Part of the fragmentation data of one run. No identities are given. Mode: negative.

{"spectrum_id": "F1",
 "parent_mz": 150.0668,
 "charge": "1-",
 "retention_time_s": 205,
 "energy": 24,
 "ms2": [[65.0131, 97], [65.9971, 100], [67.0287, 19], [92.0244, 58], [108.0189, 28], [118.8989, 55], [133.0766, 31], [136.0156, 50], [150.0670, 42]]}

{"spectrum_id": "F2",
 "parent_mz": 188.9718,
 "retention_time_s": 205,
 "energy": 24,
 "ms2": [[59.0126, 46], [61.9764, 5], [62.9782, 5], [105.0449, 6], [143.0195, 19], [143.8977, 9], [146.9604, 5], [159.0143, 100], [159.8937, 7], [160.0162, 25], [160.8916, 7], [160.9763, 62], [161.0121, 21], [161.8936, 8], [187.0092, 14], [188.9713, 9]]}

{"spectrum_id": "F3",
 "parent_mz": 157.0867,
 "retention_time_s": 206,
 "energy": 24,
 "ms2": [[55.0138, 5], [57.9743, 6], [59.0126, 29], [65.0131, 5], [78.9573, 6], [92.0754, 9], [98.9382, 8], [99.9246, 11], [100.9325, 27], [113.0960, 13], [113.9251, 23], [115.9198, 100], [116.9274, 17], [130.0399, 8], [155.1089, 6], [157.0868, 53]]}

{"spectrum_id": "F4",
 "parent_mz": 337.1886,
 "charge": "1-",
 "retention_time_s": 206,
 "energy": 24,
 "ms2": [[56.9348, 74], [58.9120, 84], [76.9634, 100], [108.0544, 100]]}

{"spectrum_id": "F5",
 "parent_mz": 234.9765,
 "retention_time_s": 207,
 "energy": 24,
 "ms2": [[59.0126, 100], [191.9836, 9], [207.9524, 4]]}

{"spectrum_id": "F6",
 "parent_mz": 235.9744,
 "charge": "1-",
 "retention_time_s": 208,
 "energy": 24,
 "ms2": [[59.0125, 100], [191.9836, 7], [207.9524, 3], [235.9742, 3]]}

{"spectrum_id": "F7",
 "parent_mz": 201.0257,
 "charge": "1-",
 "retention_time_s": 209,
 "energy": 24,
 "ms2": [[59.0125, 100], [116.9279, 7], [157.0350, 11], [159.0141, 4], [199.1708, 11], [201.0255, 31]]}

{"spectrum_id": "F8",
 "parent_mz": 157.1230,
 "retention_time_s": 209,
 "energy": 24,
 "ms2": [[57.0331, 4], [57.9742, 3], [57.9874, 2], [58.0285, 2], [59.0125, 17], [69.0729, 2], [72.0737, 2], [78.9580, 3], [99.9245, 8], [100.9324, 14], [113.0961, 5], [113.9252, 12], [114.9332, 6], [115.9197, 47], [116.9273, 5], [157.1228, 100]]}

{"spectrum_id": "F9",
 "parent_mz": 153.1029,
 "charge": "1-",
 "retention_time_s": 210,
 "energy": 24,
 "ms2": [[56.9141, 38], [59.0126, 53], [65.9970, 68], [81.0445, 72], [95.0601, 92], [124.0605, 37], [130.8346, 43], [136.0156, 56], [153.1031, 100]]}

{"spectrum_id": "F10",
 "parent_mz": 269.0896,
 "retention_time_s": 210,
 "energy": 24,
 "ms2": [[59.0125, 100], [62.9628, 16], [104.1285, 19], [104.1352, 17], [154.8556, 15], [187.0095, 34], [217.1921, 15], [267.2320, 31]]}

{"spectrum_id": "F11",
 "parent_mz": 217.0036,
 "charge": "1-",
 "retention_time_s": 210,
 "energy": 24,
 "ms2": [[59.0125, 100], [60.0158, 4], [174.9921, 52], [215.0103, 6], [217.0033, 49]]}

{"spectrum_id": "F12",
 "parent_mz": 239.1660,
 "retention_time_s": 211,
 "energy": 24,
 "ms2": [[59.0125, 100], [60.0157, 6], [61.9872, 8], [116.9274, 19], [142.9242, 8], [143.1579, 4], [194.9057, 19], [195.1386, 6], [209.9473, 6], [220.9011, 5], [222.1482, 5], [239.1660, 22]]}

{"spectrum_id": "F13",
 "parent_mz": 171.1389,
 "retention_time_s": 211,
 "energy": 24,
 "ms2": [[89.0233, 15], [127.1119, 23], [136.9168, 7], [144.9986, 14], [171.1386, 100]]}

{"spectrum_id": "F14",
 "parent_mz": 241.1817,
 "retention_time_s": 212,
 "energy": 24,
 "ms2": [[59.0125, 58], [116.9270, 19], [160.1461, 16], [194.9055, 34], [195.1392, 20], [239.1665, 25], [239.2035, 17], [241.1822, 100]]}

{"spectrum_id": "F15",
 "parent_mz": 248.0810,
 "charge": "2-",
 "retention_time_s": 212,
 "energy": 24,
 "ms2": [[64.0258, 3], [71.1232, 3], [78.1186, 4], [92.0307, 3], [101.4251, 3], [108.0069, 3], [112.9842, 4], [139.7086, 4], [173.3621, 4], [184.0017, 6], [185.9379, 4], [248.0804, 100], [430.2133, 4]]}

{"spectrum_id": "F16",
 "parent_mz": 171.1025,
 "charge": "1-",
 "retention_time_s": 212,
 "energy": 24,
 "ms2": [[52.9469, 8], [56.9084, 7], [59.0125, 8], [89.0230, 17], [115.9200, 11], [127.1117, 34], [135.1550, 9], [144.9989, 9], [167.9663, 8], [169.1230, 12], [171.1019, 100]]}

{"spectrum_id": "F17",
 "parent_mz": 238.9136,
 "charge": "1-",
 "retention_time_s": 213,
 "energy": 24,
 "ms2": [[59.0126, 100], [60.0158, 7], [61.0167, 6], [78.9578, 3], [116.9275, 22], [117.9280, 4], [142.9240, 7], [168.9608, 4], [194.9057, 21], [195.1392, 15], [209.9482, 6], [220.9027, 4], [238.9134, 6]]}

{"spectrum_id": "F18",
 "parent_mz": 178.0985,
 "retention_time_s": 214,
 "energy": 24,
 "ms2": [[59.0126, 100], [71.0126, 3], [78.9578, 3], [89.9244, 8], [90.9224, 7], [90.9322, 8], [91.9201, 12], [92.9277, 9], [96.9683, 10], [106.9274, 4], [120.0555, 4], [131.9621, 3], [161.0455, 3], [178.0978, 13]]}

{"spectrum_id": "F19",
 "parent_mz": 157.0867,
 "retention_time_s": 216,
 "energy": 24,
 "ms2": [[50.9629, 5], [57.9742, 9], [59.0125, 31], [98.9380, 12], [99.9243, 10], [100.9325, 34], [113.0961, 16], [113.9251, 28], [114.9328, 9], [115.9197, 100], [116.9276, 21], [139.0752, 9], [155.1074, 5], [157.0864, 50]]}

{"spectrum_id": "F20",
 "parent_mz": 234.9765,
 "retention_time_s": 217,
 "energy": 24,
 "ms2": [[59.0125, 100], [191.9834, 8], [207.9520, 4]]}

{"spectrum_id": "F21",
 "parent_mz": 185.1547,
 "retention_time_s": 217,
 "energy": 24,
 "ms2": [[59.0126, 25], [85.8933, 9], [92.0732, 14], [141.0915, 12], [143.0201, 17], [156.8948, 12], [158.8053, 9], [159.0138, 57], [183.1384, 15], [185.1544, 100]]}

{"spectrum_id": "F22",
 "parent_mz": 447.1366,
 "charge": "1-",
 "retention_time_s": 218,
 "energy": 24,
 "ms2": [[92.0758, 8], [112.0287, 8], [120.8930, 8], [122.1659, 8], [203.1816, 9], [221.9839, 7], [234.0971, 7], [331.1686, 7], [447.1358, 100]]}

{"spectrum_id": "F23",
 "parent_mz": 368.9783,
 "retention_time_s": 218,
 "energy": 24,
 "ms2": [[53.1549, 8], [62.8631, 9], [82.2060, 11], [131.4755, 11], [142.2476, 10], [168.9888, 100], [197.5501, 10], [218.9871, 18], [326.4387, 13], [368.9772, 25]]}

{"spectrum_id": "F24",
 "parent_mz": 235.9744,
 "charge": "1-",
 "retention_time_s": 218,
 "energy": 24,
 "ms2": [[59.0125, 100], [191.9836, 6], [207.9521, 3]]}

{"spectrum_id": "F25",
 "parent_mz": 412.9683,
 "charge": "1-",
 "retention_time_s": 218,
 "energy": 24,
 "ms2": [[117.1407, 15], [162.0438, 15], [168.9884, 100], [218.8065, 14], [218.9863, 22], [236.2587, 13], [368.9782, 27]]}

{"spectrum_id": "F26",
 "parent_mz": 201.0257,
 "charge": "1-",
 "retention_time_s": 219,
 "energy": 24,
 "ms2": [[59.0125, 100], [116.9274, 5], [157.0352, 11], [159.0139, 3], [199.1347, 4], [199.1701, 11], [201.0254, 30]]}

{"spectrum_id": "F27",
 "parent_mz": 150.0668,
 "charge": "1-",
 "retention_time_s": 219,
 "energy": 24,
 "ms2": [[65.0130, 100], [65.9971, 86], [70.0029, 16], [80.0493, 24], [91.0292, 25], [92.0242, 50], [96.8530, 17], [105.0701, 23], [108.0195, 26], [118.8987, 42], [133.0769, 18], [135.0241, 16], [136.0154, 32], [150.0652, 22]]}

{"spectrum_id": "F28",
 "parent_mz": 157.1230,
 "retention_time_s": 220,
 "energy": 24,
 "ms2": [[57.9742, 4], [58.0283, 2], [59.0125, 10], [79.8813, 2], [89.0231, 2], [99.9245, 4], [100.9325, 9], [113.0962, 4], [113.9251, 7], [114.9331, 3], [115.9197, 36], [116.9274, 7], [130.0400, 2], [157.1228, 100]]}

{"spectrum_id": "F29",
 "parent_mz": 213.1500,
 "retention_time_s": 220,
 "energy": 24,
 "ms2": [[78.9578, 52], [168.9204, 41], [179.8598, 39], [180.8586, 94], [182.8598, 23], [211.1704, 32], [213.1499, 100]]}

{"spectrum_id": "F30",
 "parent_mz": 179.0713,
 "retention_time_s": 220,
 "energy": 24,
 "ms2": [[59.0126, 92], [71.0123, 3], [89.9245, 8], [90.9224, 6], [90.9321, 6], [91.9198, 10], [92.9277, 9], [93.0330, 4], [96.9684, 9], [104.9282, 3], [120.0558, 4], [136.0156, 21], [137.0237, 14], [141.0164, 3], [179.0710, 100]]}

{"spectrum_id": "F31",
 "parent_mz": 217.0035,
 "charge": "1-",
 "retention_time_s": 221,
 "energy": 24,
 "ms2": [[59.0125, 100], [116.9277, 3], [174.9921, 54], [217.0034, 48]]}

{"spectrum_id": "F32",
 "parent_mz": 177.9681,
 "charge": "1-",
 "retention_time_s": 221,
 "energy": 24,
 "ms2": [[59.0125, 100], [71.0123, 3], [89.9243, 12], [90.9222, 5], [90.9324, 14], [91.9198, 6], [92.0256, 5], [92.9279, 14], [93.0335, 11], [96.9681, 9], [102.9324, 4], [106.9274, 4], [120.0557, 5], [130.9638, 3], [136.0159, 29], [137.0238, 27], [151.9527, 3], [175.9532, 3]]}

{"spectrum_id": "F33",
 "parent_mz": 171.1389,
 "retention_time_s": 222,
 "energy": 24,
 "ms2": [[59.0125, 8], [87.8689, 8], [89.0229, 11], [127.1118, 36], [144.9982, 17], [169.0859, 12], [171.1386, 100]]}

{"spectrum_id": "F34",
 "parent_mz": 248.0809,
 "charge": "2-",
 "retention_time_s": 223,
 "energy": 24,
 "ms2": [[51.7206, 3], [57.7618, 3], [59.7500, 3], [84.4973, 4], [102.7239, 3], [140.1080, 4], [184.0016, 8], [248.0803, 100], [280.9772, 5], [301.8694, 5], [334.5198, 4]]}

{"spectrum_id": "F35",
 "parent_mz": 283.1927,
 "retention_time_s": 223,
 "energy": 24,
 "ms2": [[59.0877, 15], [93.1146, 17], [97.0153, 36], [210.9057, 19], [239.2014, 31], [281.2489, 100], [283.1916, 40]]}

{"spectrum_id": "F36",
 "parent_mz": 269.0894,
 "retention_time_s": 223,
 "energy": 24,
 "ms2": [[59.0125, 100], [154.0267, 15], [187.0095, 17], [267.2336, 23]]}

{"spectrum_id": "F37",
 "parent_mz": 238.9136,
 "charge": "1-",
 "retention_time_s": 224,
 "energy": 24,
 "ms2": [[59.0126, 100], [60.0159, 5], [92.0725, 4], [116.9278, 18], [118.8400, 4], [178.9596, 4], [194.9053, 28], [209.9488, 4], [238.9138, 11]]}

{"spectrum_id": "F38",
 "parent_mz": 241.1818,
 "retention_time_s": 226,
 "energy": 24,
 "ms2": [[52.9123, 14], [59.0126, 88], [116.9274, 28], [158.1664, 17], [194.9059, 31], [197.1547, 19], [239.2019, 27], [241.1814, 100]]}

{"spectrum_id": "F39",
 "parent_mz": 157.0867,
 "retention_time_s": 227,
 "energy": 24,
 "ms2": [[56.0691, 5], [57.9743, 5], [59.0125, 29], [62.0068, 5], [78.9576, 5], [99.9245, 10], [100.9326, 30], [111.0805, 7], [113.0964, 13], [113.9251, 19], [114.9327, 9], [115.9196, 100], [116.9276, 17], [155.1053, 6], [157.0864, 47]]}

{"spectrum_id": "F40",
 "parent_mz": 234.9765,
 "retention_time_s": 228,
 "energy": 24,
 "ms2": [[59.0125, 100], [191.9835, 9], [207.9520, 4]]}

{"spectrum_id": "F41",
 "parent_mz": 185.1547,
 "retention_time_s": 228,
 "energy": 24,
 "ms2": [[59.0124, 25], [95.9563, 9], [115.0398, 10], [159.0147, 50], [185.1542, 100]]}

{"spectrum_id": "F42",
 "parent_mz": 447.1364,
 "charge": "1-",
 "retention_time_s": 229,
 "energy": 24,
 "ms2": [[67.3404, 18], [81.1267, 16], [118.1750, 20], [151.3031, 19], [151.9414, 17], [227.1156, 21], [447.1339, 100]]}

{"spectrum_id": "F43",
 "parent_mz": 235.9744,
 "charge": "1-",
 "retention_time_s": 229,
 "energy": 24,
 "ms2": [[59.0125, 100], [191.9837, 8], [207.9520, 3], [235.9739, 3]]}

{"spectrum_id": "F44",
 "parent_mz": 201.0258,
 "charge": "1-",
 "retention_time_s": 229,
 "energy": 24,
 "ms2": [[59.0126, 100], [116.9275, 8], [157.0351, 11], [159.0137, 3], [199.1349, 5], [199.1702, 14], [201.0253, 29]]}

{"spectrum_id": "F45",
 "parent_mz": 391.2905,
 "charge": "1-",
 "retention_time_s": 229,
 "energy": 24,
 "ms2": [[59.0125, 100], [63.8202, 13], [78.0208, 14], [139.2191, 14], [143.6810, 13], [306.4940, 15], [310.6223, 14], [344.1758, 15]]}

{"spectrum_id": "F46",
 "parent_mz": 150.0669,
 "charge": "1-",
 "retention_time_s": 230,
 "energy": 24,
 "ms2": [[57.9742, 31], [65.0131, 98], [65.9972, 100], [80.0493, 28], [92.0242, 39], [105.0700, 35], [108.0196, 34], [118.8987, 52], [136.0155, 44], [150.0664, 55]]}

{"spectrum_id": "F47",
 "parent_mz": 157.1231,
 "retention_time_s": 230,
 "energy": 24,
 "ms2": [[57.8999, 2], [59.0125, 15], [74.0426, 3], [78.9576, 3], [97.0254, 3], [98.9379, 5], [99.9245, 7], [100.9324, 12], [113.0960, 6], [113.9252, 14], [114.9327, 5], [115.9197, 61], [116.9278, 7], [157.1228, 100]]}

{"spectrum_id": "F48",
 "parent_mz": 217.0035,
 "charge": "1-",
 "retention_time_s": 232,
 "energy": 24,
 "ms2": [[59.0126, 100], [174.9922, 65], [215.0115, 3], [217.0033, 50]]}

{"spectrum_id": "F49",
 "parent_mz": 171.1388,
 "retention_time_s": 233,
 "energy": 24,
 "ms2": [[65.0461, 8], [79.9437, 9], [83.0238, 8], [89.0227, 15], [97.0450, 8], [109.9609, 9], [125.0955, 10], [127.1122, 27], [144.9984, 20], [153.0908, 12], [171.1384, 100]]}

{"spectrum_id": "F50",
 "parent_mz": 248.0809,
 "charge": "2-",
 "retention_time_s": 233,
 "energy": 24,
 "ms2": [[64.1460, 6], [85.3824, 6], [88.1762, 8], [102.8709, 7], [111.2143, 9], [136.0010, 8], [136.9916, 7], [195.5326, 7], [210.9950, 8], [248.0802, 100], [313.6468, 7]]}

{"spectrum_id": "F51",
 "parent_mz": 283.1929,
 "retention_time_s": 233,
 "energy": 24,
 "ms2": [[69.0374, 18], [97.0157, 46], [127.9897, 19], [221.9025, 19], [239.2017, 50], [264.1987, 38], [281.2482, 100], [283.1922, 75]]}

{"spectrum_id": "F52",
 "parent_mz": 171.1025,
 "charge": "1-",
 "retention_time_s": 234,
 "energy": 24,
 "ms2": [[59.0124, 13], [89.0231, 24], [92.0748, 15], [127.0761, 9], [127.1117, 32], [147.1043, 9], [153.0924, 10], [171.1022, 100]]}

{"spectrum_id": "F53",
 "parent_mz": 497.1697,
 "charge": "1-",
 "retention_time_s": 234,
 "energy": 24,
 "ms2": [[171.9826, 36], [222.0935, 34], [342.2777, 33], [497.1690, 100]]}

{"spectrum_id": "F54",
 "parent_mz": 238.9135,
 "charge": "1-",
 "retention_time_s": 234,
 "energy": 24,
 "ms2": [[59.0125, 100], [60.0159, 8], [61.0167, 5], [61.9870, 9], [101.0274, 5], [116.9277, 21], [142.9240, 10], [162.7971, 4], [177.9581, 5], [194.9058, 26], [195.9069, 8], [209.9480, 7], [220.9029, 5], [223.0293, 4], [238.9129, 15]]}

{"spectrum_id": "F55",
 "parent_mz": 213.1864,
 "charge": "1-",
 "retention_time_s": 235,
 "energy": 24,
 "ms2": [[59.0124, 10], [78.9576, 10], [81.1166, 6], [165.1770, 7], [169.1579, 6], [179.8572, 6], [180.8586, 23], [182.8592, 8], [211.1351, 8], [213.1862, 100]]}

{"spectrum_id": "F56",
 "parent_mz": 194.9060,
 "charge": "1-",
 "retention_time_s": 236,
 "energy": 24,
 "ms2": [[162.8931, 17], [176.8952, 36], [193.0867, 9], [194.9055, 100]]}

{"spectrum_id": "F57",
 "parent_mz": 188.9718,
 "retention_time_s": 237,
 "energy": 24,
 "ms2": [[59.0126, 51], [77.9216, 8], [115.0903, 8], [118.9657, 12], [143.0189, 20], [149.0714, 8], [159.0143, 100], [160.0159, 17], [160.8926, 12], [160.9763, 80], [161.0114, 17], [187.0100, 17], [188.9715, 12]]}

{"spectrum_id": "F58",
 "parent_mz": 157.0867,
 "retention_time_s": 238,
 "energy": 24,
 "ms2": [[57.9743, 9], [59.0125, 25], [59.0375, 4], [99.9244, 8], [100.9326, 29], [113.0963, 5], [113.9253, 27], [114.9328, 4], [115.9197, 100], [116.9275, 17], [157.0867, 39]]}

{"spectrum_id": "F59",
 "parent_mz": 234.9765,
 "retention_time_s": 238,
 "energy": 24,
 "ms2": [[59.0125, 100], [191.9838, 8], [207.9520, 5]]}

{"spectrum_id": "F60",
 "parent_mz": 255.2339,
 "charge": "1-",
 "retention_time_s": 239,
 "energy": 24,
 "ms2": [[253.2181, 2], [255.2335, 100]]}

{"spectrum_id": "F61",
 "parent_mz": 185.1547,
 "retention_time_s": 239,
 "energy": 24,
 "ms2": [[58.8963, 10], [59.0125, 29], [60.0044, 10], [66.0571, 10], [73.9612, 10], [75.0413, 9], [97.0654, 12], [118.9613, 10], [159.0141, 45], [164.1430, 11], [183.1386, 24], [185.1537, 100]]}

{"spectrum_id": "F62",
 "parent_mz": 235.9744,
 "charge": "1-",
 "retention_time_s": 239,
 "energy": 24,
 "ms2": [[59.0125, 100], [191.9838, 6], [207.9529, 3]]}

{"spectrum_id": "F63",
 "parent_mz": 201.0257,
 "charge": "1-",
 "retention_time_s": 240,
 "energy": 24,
 "ms2": [[59.0125, 100], [116.9275, 6], [157.0351, 10], [159.0142, 4], [159.8933, 4], [199.1703, 13], [201.0256, 27]]}

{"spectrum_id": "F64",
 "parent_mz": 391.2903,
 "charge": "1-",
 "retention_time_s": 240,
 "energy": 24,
 "ms2": [[58.3475, 10], [58.6241, 9], [59.0125, 100], [67.7680, 11], [71.2663, 11], [77.7115, 11], [81.3560, 11], [140.2364, 13], [167.8211, 11], [194.2541, 12], [201.6359, 11], [223.2092, 11]]}

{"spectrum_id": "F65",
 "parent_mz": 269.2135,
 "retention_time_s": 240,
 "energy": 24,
 "ms2": [[59.0126, 97], [109.0890, 14], [111.8642, 13], [190.8670, 13], [237.8716, 22], [243.1458, 12], [267.2354, 29], [269.2138, 100]]}

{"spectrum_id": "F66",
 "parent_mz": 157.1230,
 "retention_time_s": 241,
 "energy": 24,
 "ms2": [[57.9743, 5], [59.0126, 20], [96.9681, 4], [98.9377, 4], [99.9243, 7], [100.9325, 18], [113.0959, 7], [113.9251, 12], [114.9332, 5], [115.9197, 84], [116.9274, 13], [157.1227, 100]]}

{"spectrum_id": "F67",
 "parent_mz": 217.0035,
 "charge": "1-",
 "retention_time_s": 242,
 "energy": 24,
 "ms2": [[59.0125, 100], [174.9921, 52], [215.0103, 4], [217.0031, 50]]}

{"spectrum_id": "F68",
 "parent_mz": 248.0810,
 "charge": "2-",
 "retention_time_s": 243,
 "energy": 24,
 "ms2": [[51.4878, 7], [54.8764, 8], [85.3580, 10], [102.8344, 11], [105.3437, 12], [184.0019, 13], [216.2123, 11], [248.0815, 100], [326.6026, 12]]}

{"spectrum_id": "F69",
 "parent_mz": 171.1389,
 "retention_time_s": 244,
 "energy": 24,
 "ms2": [[71.0489, 8], [89.0231, 19], [125.0964, 10], [127.1120, 26], [144.9987, 20], [153.0910, 12], [171.1386, 100]]}

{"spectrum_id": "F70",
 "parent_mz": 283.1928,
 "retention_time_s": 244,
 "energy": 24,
 "ms2": [[63.9044, 15], [97.0156, 42], [239.2024, 34], [242.9950, 16], [264.1987, 29], [281.2500, 100], [283.1929, 54]]}

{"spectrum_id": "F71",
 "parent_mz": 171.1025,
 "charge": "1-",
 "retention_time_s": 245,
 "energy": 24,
 "ms2": [[57.0332, 10], [72.0689, 9], [83.0236, 9], [89.0235, 12], [99.0799, 12], [107.0942, 9], [119.0225, 9], [127.0763, 11], [127.1119, 29], [153.0900, 10], [169.0869, 11], [169.1233, 16], [171.1019, 100]]}

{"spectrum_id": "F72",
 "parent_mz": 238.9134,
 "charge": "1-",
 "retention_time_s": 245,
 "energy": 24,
 "ms2": [[59.0125, 100], [60.0159, 8], [61.9870, 9], [116.9274, 19], [142.9244, 6], [194.9056, 26], [195.1385, 6], [195.9058, 9], [209.9491, 5], [211.9447, 6], [238.9126, 10]]}

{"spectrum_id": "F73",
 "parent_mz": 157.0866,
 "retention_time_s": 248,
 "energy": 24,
 "ms2": [[57.0333, 5], [59.0125, 24], [86.0236, 5], [89.0230, 5], [92.0610, 5], [98.9376, 7], [99.9246, 8], [100.9326, 31], [102.9416, 4], [111.0807, 5], [113.0962, 10], [113.9255, 24], [114.9328, 5], [115.9196, 100], [116.9274, 7], [139.0760, 6], [145.0840, 5], [157.0864, 42]]}

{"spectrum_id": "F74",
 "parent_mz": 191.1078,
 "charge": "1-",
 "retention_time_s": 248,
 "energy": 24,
 "ms2": [[59.0124, 33], [144.8658, 23], [146.8982, 17], [148.1132, 14], [160.9763, 52], [162.8931, 28], [163.0874, 16], [189.0064, 18], [191.1082, 100]]}

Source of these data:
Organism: Homo sapiens
Instrument: Thermo Q Exactive Orbitrap
Preparation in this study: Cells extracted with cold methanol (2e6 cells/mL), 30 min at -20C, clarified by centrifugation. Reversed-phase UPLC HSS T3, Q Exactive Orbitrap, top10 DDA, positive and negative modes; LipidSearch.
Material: cultured cells
Strain: THP1
Genotype: IFITM3 overexpression
Sample: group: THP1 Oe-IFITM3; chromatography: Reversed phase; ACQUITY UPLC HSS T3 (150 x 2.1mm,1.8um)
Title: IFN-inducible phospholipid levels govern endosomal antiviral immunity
